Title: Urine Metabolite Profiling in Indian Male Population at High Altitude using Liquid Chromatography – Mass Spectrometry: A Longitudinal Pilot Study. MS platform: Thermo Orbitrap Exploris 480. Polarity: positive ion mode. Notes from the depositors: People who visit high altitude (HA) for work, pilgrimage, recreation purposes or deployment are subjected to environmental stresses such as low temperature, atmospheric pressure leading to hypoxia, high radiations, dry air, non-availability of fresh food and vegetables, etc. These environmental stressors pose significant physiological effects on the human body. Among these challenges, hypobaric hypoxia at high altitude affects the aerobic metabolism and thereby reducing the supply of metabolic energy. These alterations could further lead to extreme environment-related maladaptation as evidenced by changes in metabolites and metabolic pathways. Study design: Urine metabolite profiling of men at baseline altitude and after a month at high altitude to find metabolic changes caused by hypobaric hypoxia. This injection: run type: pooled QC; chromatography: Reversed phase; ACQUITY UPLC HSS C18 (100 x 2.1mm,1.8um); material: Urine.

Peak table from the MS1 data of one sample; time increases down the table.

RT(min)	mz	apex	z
14.11	318.887	2.7e6	-
14.11	158.986	2.6e6	-
14.11	126.972	2.6e6	-
14.11	165.991	2.5e6	-
14.11	181.988	2.5e6	-
14.11	153.993	2.3e6	-
14.12	172.956	1.1e7	-
14.12	112.018	9.1e6	-
14.12	129.066	7.8e6	1
14.12	174.953	4.5e6	-
14.12	131.930	2.8e6	-
14.14	191.962	7.4e6	1
14.14	130.050	7.2e6	-
14.17	125.071	5.6e6	1
14.17	146.081	4.0e6	-
14.30	105.033	7.0e6	-
14.35	310.201	4.5e6	-
14.36	105.033	6.9e6	-
14.38	113.964	1.4e7	-
14.56	105.033	8.4e6	-
14.56	152.071	2.7e6	-
14.66	180.066	1.3e7	-
14.66	105.033	9.5e6	-
14.66	141.959	4.4e6	1
14.66	146.081	3.0e6	-
14.74	105.033	1.0e7	-
14.84	102.128	5.5e6	-
14.85	146.081	3.1e6	-
14.87	127.039	2.3e6	-
14.93	152.071	3.2e6	-
14.95	180.066	1.6e7	-
14.95	105.033	1.1e7	-
14.97	130.050	7.7e6	-
14.97	141.959	4.0e6	-
15.01	146.081	2.9e6	-
15.05	211.108	5.3e6	-
15.10	105.033	1.1e7	-
15.21	121.072	4.1e6	-
15.24	102.128	5.8e6	-
15.27	152.071	3.2e6	-
